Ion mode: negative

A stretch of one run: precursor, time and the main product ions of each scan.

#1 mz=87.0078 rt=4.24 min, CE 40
m/z;rel. int.
87.0021;100

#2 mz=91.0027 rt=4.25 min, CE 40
m/z;rel. int.
90.9329;13
91.0286;100

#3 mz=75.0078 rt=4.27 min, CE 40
m/z;rel. int.
72.9920;4
75.0076;100

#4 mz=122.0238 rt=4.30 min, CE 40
m/z;rel. int.
78.0339;12
94.0284;61
122.0253;100

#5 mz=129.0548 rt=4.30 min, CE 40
m/z;rel. int.
85.0287;100
101.0230;15
129.0554;90

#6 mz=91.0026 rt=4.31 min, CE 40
m/z;rel. int.
73.2557;100

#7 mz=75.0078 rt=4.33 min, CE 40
m/z;rel. int.
68.0448;1
72.9921;5
75.0076;100

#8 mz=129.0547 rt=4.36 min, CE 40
m/z;rel. int.
52.1742;14
85.0280;100
129.0553;96

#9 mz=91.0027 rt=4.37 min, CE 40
m/z;rel. int.
82.5476;100

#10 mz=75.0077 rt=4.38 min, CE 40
m/z;rel. int.
60.0031;1
72.9920;4
75.0076;100

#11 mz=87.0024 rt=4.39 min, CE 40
m/z;rel. int.
87.0021;100

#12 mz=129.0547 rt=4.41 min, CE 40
m/z;rel. int.
85.0284;79
101.0232;16
129.0554;100

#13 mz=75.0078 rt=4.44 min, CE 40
m/z;rel. int.
66.9999;1
72.9922;6
75.0075;100

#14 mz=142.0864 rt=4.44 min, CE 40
m/z;rel. int.
82.0650;19
114.0909;100
142.0863;82

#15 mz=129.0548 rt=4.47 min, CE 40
m/z;rel. int.
85.0282;69
129.0555;100

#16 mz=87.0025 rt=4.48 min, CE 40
m/z;rel. int.
86.9778;1
87.0022;100

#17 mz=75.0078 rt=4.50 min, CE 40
m/z;rel. int.
72.9915;4
75.0075;100

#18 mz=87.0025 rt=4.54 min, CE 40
m/z;rel. int.
51.9791;1
87.0021;100

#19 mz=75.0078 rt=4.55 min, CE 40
m/z;rel. int.
72.9920;5
75.0076;100

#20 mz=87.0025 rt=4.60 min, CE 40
m/z;rel. int.
87.0021;100
87.0432;1

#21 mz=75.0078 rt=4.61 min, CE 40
m/z;rel. int.
72.9918;5
75.0076;100

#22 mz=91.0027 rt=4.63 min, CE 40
m/z;rel. int.
90.9331;10
91.0289;100

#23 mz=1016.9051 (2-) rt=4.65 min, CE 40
m/z;rel. int.
141.0670;1
153.0676;2
167.0462;2
169.0992;1
176.9372;1
181.0988;1
184.0740;1
222.1260;1
355.1629;4
385.1787;1
909.9269;1
918.9249;7
945.9034;2
958.9174;3
967.4949;1
967.9201;45
968.4044;6
994.9827;4
1007.9087;2
1008.4012;1
1016.9128;100
1954.8468;1

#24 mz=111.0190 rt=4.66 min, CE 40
m/z;rel. int.
67.0174;13
111.0200;100

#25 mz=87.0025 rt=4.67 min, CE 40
m/z;rel. int.
87.0021;100

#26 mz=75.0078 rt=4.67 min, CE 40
m/z;rel. int.
57.9526;1
72.9918;6
75.0076;100

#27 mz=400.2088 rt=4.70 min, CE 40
m/z;rel. int.
71.0123;47
74.0233;65
76.0116;34
88.0386;65
115.0026;91
128.0341;59
129.1010;44
130.0860;78
132.0291;69
169.0996;46
202.8119;39
224.1743;41
266.1851;83
284.1983;93
285.1798;100

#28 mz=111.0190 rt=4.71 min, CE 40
m/z;rel. int.
67.0182;9
111.0198;100

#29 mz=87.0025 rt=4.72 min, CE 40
m/z;rel. int.
63.0574;1
87.0022;100

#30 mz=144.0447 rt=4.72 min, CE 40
m/z;rel. int.
100.0757;2
144.0443;100

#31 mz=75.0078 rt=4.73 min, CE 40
m/z;rel. int.
72.9918;5
75.0076;100

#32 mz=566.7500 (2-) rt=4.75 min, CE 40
m/z;rel. int.
78.9579;100
96.9685;94
114.0551;2
116.0710;3
127.0495;9
128.0335;14
130.0867;7
153.0665;6
155.1188;4
170.0940;4
195.0735;3
195.1125;4
222.1268;3
266.1519;5
299.1382;3
305.4621;12
305.5522;6
339.2074;3
517.7666;9
566.7471;44
1036.5074;17
1054.5317;10

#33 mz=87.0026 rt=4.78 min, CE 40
m/z;rel. int.
87.0022;100

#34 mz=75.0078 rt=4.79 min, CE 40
m/z;rel. int.
72.9919;5
75.0076;100

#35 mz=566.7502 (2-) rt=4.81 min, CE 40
m/z;rel. int.
78.9579;100
93.2667;4
96.9684;90
114.0547;5
127.0504;13
128.0330;19
130.0865;12
153.0652;4
164.6422;5
210.8214;5
218.6844;6
218.7268;6
266.1477;6
305.5016;7
371.4843;4
373.3633;4
517.7586;8
522.2806;5
548.2525;5
566.7424;47
1036.5164;18
1054.5216;11

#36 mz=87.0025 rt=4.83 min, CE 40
m/z;rel. int.
86.9776;1
87.0021;100
87.0423;1

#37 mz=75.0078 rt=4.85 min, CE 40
m/z;rel. int.
69.1007;1
72.9920;4
75.0076;100

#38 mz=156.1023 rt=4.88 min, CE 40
m/z;rel. int.
58.0289;7
82.0649;21
128.1071;19
156.1038;100

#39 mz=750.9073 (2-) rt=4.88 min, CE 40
m/z;rel. int.
113.0709;15
127.0498;16
128.0340;19
169.0983;8
170.0925;20
196.1085;10
213.1230;12
241.1300;39
261.1255;7
411.2370;13
441.2458;16
455.2281;7
628.8394;9
691.8722;13
706.8771;32
713.8861;33
719.8927;7
728.8918;100
735.9136;8
972.5072;23
1016.5441;16
1060.5609;8

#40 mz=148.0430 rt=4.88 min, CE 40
m/z;rel. int.
50.4331;45
54.0540;47
69.8601;52
89.2194;51
148.0408;100

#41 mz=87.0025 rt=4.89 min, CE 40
m/z;rel. int.
87.0022;100

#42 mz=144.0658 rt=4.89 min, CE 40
m/z;rel. int.
100.0753;100

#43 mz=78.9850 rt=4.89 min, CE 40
m/z;rel. int.
63.9613;100
78.9848;15

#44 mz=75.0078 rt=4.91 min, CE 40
m/z;rel. int.
72.9919;5
75.0075;100

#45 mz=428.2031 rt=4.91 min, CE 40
m/z;rel. int.
96.0443;19
116.0701;30
129.1024;22
130.0852;17
166.1240;8
173.0908;21
200.0363;13
227.1378;18
366.2006;15
428.1998;100

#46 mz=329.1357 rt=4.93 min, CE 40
m/z;rel. int.
88.0393;83
112.9358;38
116.0708;30
128.0349;37
130.0853;45
135.0485;48
196.0956;39
280.3322;29
285.1442;91
286.0700;25
329.1375;100

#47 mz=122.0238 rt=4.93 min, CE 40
m/z;rel. int.
78.0340;12
94.0286;54
122.0222;100

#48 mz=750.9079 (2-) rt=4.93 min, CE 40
m/z;rel. int.
113.0713;26
127.0495;21
128.0344;38
170.0920;27
196.1077;10
213.1265;12
214.0628;25
241.1296;46
261.1247;14
305.4930;24
411.2305;18
441.2440;19
628.8338;12
691.8735;11
706.8792;32
713.8853;28
719.8903;11
728.8924;100
735.9014;11
762.4179;11
972.5075;31
1016.5353;19

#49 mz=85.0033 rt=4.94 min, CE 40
m/z;rel. int.
57.9922;5
85.0031;100

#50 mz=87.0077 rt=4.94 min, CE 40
m/z;rel. int.
50.9555;100

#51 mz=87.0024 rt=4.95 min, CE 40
m/z;rel. int.
87.0022;100

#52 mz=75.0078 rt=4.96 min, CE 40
m/z;rel. int.
72.9920;5
75.0076;100

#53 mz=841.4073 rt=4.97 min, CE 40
m/z;rel. int.
128.0340;100
169.0963;15
215.1159;67
641.4084;15
841.4108;65

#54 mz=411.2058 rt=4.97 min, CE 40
m/z;rel. int.
95.1248;4
96.9588;100
127.0499;11
130.0873;6
411.2097;99

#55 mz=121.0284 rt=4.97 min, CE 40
m/z;rel. int.
92.0251;1
121.0282;100

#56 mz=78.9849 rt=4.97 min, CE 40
m/z;rel. int.
63.9613;100
78.9847;16

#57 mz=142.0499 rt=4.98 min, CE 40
m/z;rel. int.
76.9914;92
84.7588;100

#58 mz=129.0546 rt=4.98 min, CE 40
m/z;rel. int.
85.0286;65
129.0552;100

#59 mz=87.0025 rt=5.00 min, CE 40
m/z;rel. int.
87.0021;100

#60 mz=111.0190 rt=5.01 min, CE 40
m/z;rel. int.
67.0179;6
111.0194;100

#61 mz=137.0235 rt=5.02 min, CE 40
m/z;rel. int.
91.0045;2
93.0334;100
94.0274;3
137.0223;49

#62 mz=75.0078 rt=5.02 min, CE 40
m/z;rel. int.
72.9920;5
75.0076;100

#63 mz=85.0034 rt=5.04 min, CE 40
m/z;rel. int.
57.9923;6
85.0031;100
